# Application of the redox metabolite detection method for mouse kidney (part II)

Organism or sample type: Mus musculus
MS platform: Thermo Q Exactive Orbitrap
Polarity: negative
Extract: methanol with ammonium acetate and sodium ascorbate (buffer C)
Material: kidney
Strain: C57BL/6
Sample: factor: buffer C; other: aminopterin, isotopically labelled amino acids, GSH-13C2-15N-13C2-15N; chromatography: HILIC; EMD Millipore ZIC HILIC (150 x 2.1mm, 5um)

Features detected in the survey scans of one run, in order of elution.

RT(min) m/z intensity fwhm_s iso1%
19.14 328.879 2.3e5 22 -
19.14 262.908 2.0e5 81 -
19.14 300.917 8.7e4 21 -
19.16 310.878 1.1e5 37 -
19.16 382.866 1.0e5 7 -
19.19 144.975 4.9e5 12 -
19.19 388.865 1.2e5 3 -
19.19 448.837 6.6e4 9 -
19.21 394.851 1.5e5 18 -
19.21 434.843 1.2e5 15 21
19.21 350.870 9.2e4 18 -
19.21 355.879 8.3e4 17 -
19.21 416.842 8.2e4 16 -
19.24 311.891 1.6e5 12 -
19.24 338.885 9.3e4 8 -
19.24 303.903 7.0e4 13 -
19.24 352.894 6.9e4 22 -
19.24 406.881 6.9e4 10 -
19.25 372.894 1.5e5 14 -
19.25 438.865 7.9e4 15 -
19.26 291.895 2.0e5 13 -
19.26 441.846 9.4e4 6 -
19.26 408.856 8.9e4 10 -
19.26 500.815 8.3e4 16 -
19.26 391.867 7.8e4 9 -
19.26 371.871 7.1e4 12 -
19.26 477.835 6.9e4 4 -
19.28 344.878 1.8e5 16 -
19.28 397.860 1.7e5 15 -
19.28 450.842 1.6e5 9 -
19.28 556.807 1.1e5 11 18
19.28 523.820 9.5e4 13 -
19.28 503.823 7.8e4 16 -
19.28 548.815 7.6e4 4 -
19.28 412.886 7.6e4 18 -
19.28 258.909 7.1e4 6 -
19.28 375.870 6.9e4 12 -
19.31 417.856 1.3e5 16 -
19.31 356.885 1.1e5 9 -
19.31 478.858 1.1e5 19 -
19.31 470.838 9.5e4 6 -
19.31 384.876 9.0e4 9 -
19.31 409.867 7.8e4 15 27
19.33 364.874 1.7e5 13 -
19.33 462.849 6.3e4 6 34
19.36 115.076 5.9e5 70 -
19.36 629.787 9.9e4 9 -
19.36 576.803 9.7e4 9 -
19.36 609.790 9.3e4 14 -
19.36 452.852 7.8e4 15 -
19.36 608.793 6.7e4 3 -
19.38 306.922 1.5e5 29 -
19.38 144.111 1.2e5 27 -
19.38 538.820 1.1e5 9 -
19.38 399.871 7.5e4 8 -
19.38 587.798 7.5e4 4 -
19.38 555.812 6.8e4 4 -
19.38 821.721 6.2e4 7 -
19.41 333.899 1.3e5 12 -
19.41 439.863 1.2e5 10 -
19.41 735.752 1.1e5 10 -
19.41 250.145 8.2e4 3 -
19.41 336.888 8.0e4 4 -
19.41 98.025 7.9e4 154 -
19.41 472.849 7.3e4 13 -
19.41 375.869 6.6e4 4 -
19.41 145.979 6.5e4 9 -
19.41 294.179 6.3e4 4 -
19.43 640.781 8.5e4 10 -
19.43 894.703 7.9e4 9 -
19.43 620.786 7.2e4 4 -
19.43 540.820 6.5e4 4 -
19.43 256.236 6.3e4 16 -
19.43 442.865 6.2e4 9 -
19.46 314.900 2.2e5 7 -
19.46 767.418 1.2e5 6 -
19.46 719.767 1.1e5 7 -
19.46 558.818 9.1e4 21 -
19.46 74.991 7.3e4 55 -
19.46 845.228 7.3e4 6 124
19.46 792.245 7.1e4 6 -
19.46 122.025 6.8e4 15 -
19.48 613.802 1.6e5 18 45
19.48 386.881 1.2e5 31 -
19.48 110.025 1.1e5 190 -
19.48 662.772 9.0e4 25 -
19.48 169.087 8.8e4 25 -
19.48 160.965 7.3e4 15 -
19.48 223.028 6.3e4 4 -
19.51 73.029 3.1e5 105 -
19.51 101.061 2.9e5 659 -
19.51 825.732 1.7e5 33 -
19.51 966.017 1.5e5 10 -
19.51 686.780 1.4e5 4 -
19.51 368.884 1.3e5 19 -
19.51 674.782 7.8e4 4 -
19.51 495.835 7.7e4 4 -
19.51 821.720 7.0e4 7 -
19.51 366.885 6.6e4 19 -
19.51 578.814 6.3e4 4 -
19.53 348.388 2.3e5 4 61
19.53 505.834 1.5e5 6 -
19.53 682.772 9.7e4 27 -
19.53 580.813 8.3e4 9 -
19.53 161.009 6.2e4 9 -
19.56 983.677 4.2e5 28 -
19.56 970.687 2.3e5 15 -
19.56 732.095 2.2e5 7 -
19.56 683.443 2.1e5 19 -
19.56 739.261 1.4e5 9 -
19.56 355.873 9.3e4 4 -
19.56 684.781 8.0e4 10 -
19.56 141.092 6.3e4 6 -
19.58 145.051 1.3e5 31 -
19.58 158.127 1.2e5 210 -
19.58 664.783 1.0e5 33 -
19.58 683.777 7.7e4 16 -
19.58 303.903 7.6e4 4 -
19.61 685.778 6.1e5 36 -
19.61 140.966 8.8e4 24 -
19.61 167.961 8.2e4 6 -
19.63 873.382 2.1e5 22 -
19.63 767.418 2.1e5 18 -
19.63 335.900 1.9e5 31 -
19.63 207.953 1.5e5 31 -
19.63 666.783 1.4e5 15 -
19.63 336.901 1.4e5 6 -
19.63 654.788 1.2e5 13 -
19.63 894.703 1.1e5 6 -
19.63 332.901 8.6e4 9 -
19.63 141.982 8.3e4 27 -
19.63 295.405 7.5e4 4 -
19.63 547.827 7.1e4 7 -
19.63 179.056 6.9e4 9 -
19.66 96.988 6.3e5 33 -
19.66 559.815 5.9e5 37 -
19.66 844.727 4.5e5 36 -
19.66 123.971 2.2e5 34 -
19.66 802.740 2.1e5 34 -
19.66 633.296 1.6e5 15 59
19.66 898.710 1.0e5 9 -
19.66 175.025 9.2e4 13 -
19.66 180.958 8.8e4 21 -
19.66 134.973 7.4e4 18 -
19.66 208.954 7.3e4 24 -
19.68 686.280 1.1e5 36 -
19.68 950.691 3.7e5 31 -
19.68 908.707 3.1e5 33 -
19.68 368.384 2.5e5 12 -
19.68 789.408 2.0e5 31 -
19.68 754.087 1.9e5 31 -
19.68 772.249 1.6e5 13 -
19.68 100.982 1.4e5 4 -
19.68 792.245 1.3e5 13 -
19.68 131.035 1.1e5 27 -
19.68 895.706 9.9e4 9 -
19.68 185.971 9.7e4 10 -
19.68 311.891 9.2e4 7 -
19.68 560.317 9.2e4 27 87
19.68 246.930 7.1e4 6 -
19.71 719.266 2.0e5 9 -
19.71 526.828 1.8e5 7 -
19.71 230.936 1.7e5 23 -
19.71 696.774 1.4e5 31 -
19.71 984.179 1.3e5 13 -
19.71 931.195 1.3e5 7 -
19.71 82.975 8.0e4 19 -
19.71 170.028 7.2e4 15 -
19.71 313.918 7.1e4 7 -
19.71 91.639 7.0e4 9 -
19.71 91.638 6.6e4 31 -
19.73 189.943 3.0e5 34 -
19.73 401.871 2.9e5 42 -
19.73 266.929 2.3e5 54 -
19.73 124.972 2.0e5 27 -
19.73 190.944 1.8e5 30 -
19.73 979.348 1.8e5 16 -
19.73 613.300 1.7e5 21 -
19.73 739.262 1.6e5 10 -
19.73 100.982 1.4e5 9 -
19.73 652.791 1.3e5 28 7
19.73 277.925 1.2e5 4 -
19.73 333.899 1.1e5 9 -
19.73 296.908 9.8e4 16 -
19.73 91.040 7.9e4 12 -
19.73 135.045 6.7e4 15 -
19.76 771.748 5.3e5 34 -
19.76 791.744 5.0e5 36 -
19.76 453.850 2.1e5 21 -
19.76 666.282 1.7e5 24 -
19.76 931.696 1.6e5 24 -
19.76 419.867 1.4e5 6 -
19.76 661.451 1.0e5 4 -
19.76 441.864 1.0e5 42 -
19.76 144.111 7.9e4 9 -
19.78 897.708 4.3e5 36 -
19.78 877.712 4.1e5 34 -
19.78 401.370 2.2e5 25 -
19.78 246.942 2.2e5 21 -
19.78 944.026 1.7e5 10 -
19.78 825.231 1.2e5 24 -
19.78 402.872 1.2e5 5 -
19.78 114.934 1.1e5 15 -
19.78 434.844 8.4e4 3 -
19.78 739.762 8.3e4 6 -
19.78 303.902 6.3e4 4 -
19.81 895.372 2.2e5 25 -
19.81 101.989 2.2e5 40 -
19.81 134.986 1.9e5 51 -
19.81 272.921 1.9e5 12 -
19.81 898.210 1.5e5 10 -
19.81 171.960 1.3e5 18 -
19.81 452.852 8.5e4 8 -
19.81 169.992 7.0e4 9 -
19.81 186.972 6.8e4 9 -
19.81 951.194 6.6e4 9 -
19.81 272.883 6.1e4 4 -
19.83 860.051 3.4e5 19 -
19.83 966.016 2.3e5 15 -
19.83 102.990 2.0e5 36 -
19.83 484.850 1.4e5 39 -
19.83 122.963 1.1e5 6 -
19.83 580.313 1.0e5 6 -
19.83 142.982 1.0e5 31 -
19.83 166.054 9.2e4 36 -
19.83 100.002 9.0e4 12 -
19.83 548.816 6.1e4 6 -
19.83 194.952 6.1e4 9 -
19.86 200.957 3.1e5 55 -
19.86 864.723 1.2e5 15 -
19.86 100.989 1.1e5 12 -
19.86 462.849 7.0e4 4 -
19.86 224.083 6.3e4 4 -
19.86 185.971 6.2e4 12 -
19.88 579.811 4.8e5 38 -
19.88 878.711 1.3e5 7 -
19.88 101.981 1.2e5 58 -
19.88 523.820 1.1e5 6 -
19.88 845.229 1.0e5 7 -
19.88 538.820 9.6e4 6 -
19.88 239.060 9.1e4 8 -
19.88 644.787 7.7e4 4 -
19.88 113.061 7.6e4 15 -
19.88 256.236 6.7e4 9 -
19.88 208.954 6.6e4 9 -
19.88 160.965 6.1e4 12 -
19.91 100.982 9.9e4 6 -
19.91 503.823 7.9e4 6 -
19.91 472.850 7.8e4 6 -
19.91 146.966 6.8e4 18 -
19.93 726.751 1.8e5 10 -
19.93 693.766 1.8e5 9 -
19.93 905.695 1.4e5 7 -
19.93 958.680 1.2e5 7 -
19.93 399.871 7.9e4 5 -
19.96 640.782 2.8e5 6 25
19.96 673.770 2.3e5 7 16
19.96 587.798 1.7e5 9 17
19.96 746.747 1.7e5 7 -
19.96 779.735 1.6e5 9 -
19.96 799.731 1.6e5 9 -
19.96 832.716 1.5e5 7 -
19.96 852.715 1.5e5 7 -
19.96 885.699 1.3e5 7 -
19.96 991.665 1.1e5 6 -
19.96 938.681 1.1e5 6 -
19.96 670.760 7.7e4 9 -
19.96 145.979 7.1e4 19 -
19.96 578.814 6.9e4 4 -
19.96 893.686 6.8e4 7 -
19.96 171.960 6.5e4 7 -
19.96 860.703 6.2e4 6 -
19.96 137.024 6.1e4 12 -
19.98 620.786 1.5e5 10 28
19.98 946.670 2.1e5 10 -
19.98 734.738 1.9e5 10 30
19.98 787.721 8.9e4 7 -
19.98 461.837 8.6e4 6 -
20.00 567.802 1.6e5 8 -
20.01 408.855 5.1e5 10 13
20.01 355.873 4.6e5 9 12
20.01 375.869 4.4e5 9 -
20.01 840.705 3.1e5 10 -
20.01 681.757 1.4e5 7 -
20.01 701.753 1.1e5 9 32
20.01 648.768 9.8e4 7 41
20.03 456.835 4.4e5 12 6
20.03 628.773 3.6e5 10 12
20.03 383.856 1.4e5 7 -
20.03 962.643 1.3e5 7 -
20.03 409.357 1.0e5 3 -
20.03 595.785 9.9e4 7 -
20.03 469.824 8.0e4 6 -
20.03 425.843 7.0e4 7 -
20.03 668.765 6.6e4 8 29
20.03 405.846 6.4e4 5 -
20.03 564.795 6.3e4 7 -
20.05 575.789 7.9e4 9 -
20.06 522.806 3.7e5 10 6
20.06 562.800 2.7e5 9 -
20.06 644.747 2.2e5 7 -
20.06 750.714 2.0e5 6 -
20.06 578.774 1.6e5 9 18
20.06 856.679 1.3e5 7 -
20.06 636.760 1.0e5 6 -
20.06 114.934 9.8e4 18 -
20.06 689.743 9.8e4 7 -
20.06 603.772 8.1e4 6 63
20.06 709.739 7.0e4 6 -
20.06 656.756 6.5e4 7 -
20.08 583.776 7.1e4 6 -
20.08 363.860 2.4e5 8 -
20.08 660.720 1.5e5 6 27
20.08 872.653 1.3e5 6 -
20.08 485.798 6.9e4 4 -
20.10 538.780 2.6e5 9 -
20.11 472.809 2.9e5 9 5
20.11 424.829 2.4e5 6 25
20.11 246.904 1.2e5 9 -
20.11 222.924 1.1e5 13 -
20.11 371.847 1.1e5 7 40
20.11 766.687 1.1e5 9 -
20.11 619.748 8.0e4 3 31
20.11 379.834 7.7e4 7 29
20.11 391.843 6.8e4 8 26
20.11 282.903 6.5e4 13 -
20.11 388.868 6.3e4 12 -
20.11 516.799 6.2e4 4 -
20.13 366.844 5.6e5 9 -
20.13 156.952 5.5e5 30 -
20.13 200.942 3.5e5 30 -
20.13 488.783 2.1e5 8 -
20.13 554.756 2.1e5 6 -
20.13 676.696 1.2e5 7 -
20.13 798.635 1.2e5 6 -
20.13 594.748 1.2e5 7 -
20.13 328.850 9.9e4 9 -
20.13 888.625 9.9e4 6 -
20.13 782.661 9.5e4 6 -
20.13 440.803 9.5e4 6 -
20.13 610.724 9.5e4 9 -
20.13 368.842 8.1e4 9 -
20.13 904.601 7.9e4 6 -
20.13 490.780 7.7e4 4 -
20.16 182.931 5.3e5 31 -
20.16 448.790 3.9e5 9 10
20.16 570.729 1.6e5 9 -
20.16 548.746 8.1e4 6 -
20.16 920.573 7.2e4 6 -
20.16 169.087 6.7e4 36 -
20.16 814.608 6.3e4 9 -
20.18 692.670 8.1e4 8 34
20.18 382.818 4.4e5 10 5
20.18 504.756 1.5e5 10 -
20.18 262.878 1.4e5 12 -
20.18 216.931 8.4e4 15 -
20.18 708.644 7.1e4 7 -
20.18 456.777 6.7e4 6 46
20.20 586.703 1.3e5 10 -
20.20 626.697 6.9e4 6 -
20.21 342.826 6.1e5 15 3
20.21 464.764 3.2e5 11 11
20.21 564.722 8.5e4 13 -
20.21 304.870 7.4e4 15 -
20.21 846.559 7.0e4 6 -
20.23 602.677 1.4e5 11 -
20.23 400.790 1.1e5 15 -
20.23 522.728 7.3e4 7 -
20.26 398.792 3.8e5 16 -
20.26 520.730 1.1e5 13 -
20.26 482.736 1.0e5 15 -
20.28 480.738 2.9e5 18 -
20.28 298.877 7.0e4 17 -
20.28 862.532 6.1e4 9 -
20.31 106.041 1.2e5 4 -
20.31 580.696 1.2e5 18 -
20.33 414.766 3.8e5 43 -
20.33 718.609 7.2e4 18 -
20.36 620.650 8.0e4 17 -
20.36 116.955 7.0e4 9 -
20.38 141.092 6.3e4 31 -
20.41 89.024 4.3e5 175 -
20.41 618.652 1.4e5 26 16
20.43 95.986 9.5e4 22 -
20.43 554.677 7.2e4 27 -
20.46 90.971 3.0e5 48 -
20.46 614.642 9.7e4 25 -
20.48 161.953 1.4e5 39 -
20.48 636.624 1.1e5 24 -
20.48 162.954 9.5e4 34 -
20.51 156.914 4.1e5 31 -
20.51 496.712 3.4e5 40 8
20.51 376.772 2.6e5 29 -
20.51 474.731 2.0e5 29 -
20.51 634.626 1.6e5 33 -
20.51 438.772 1.5e5 28 -
20.51 254.871 1.2e5 36 -
20.51 552.677 1.1e5 34 -
20.51 134.970 9.2e4 39 -
20.51 736.581 7.0e4 24 -
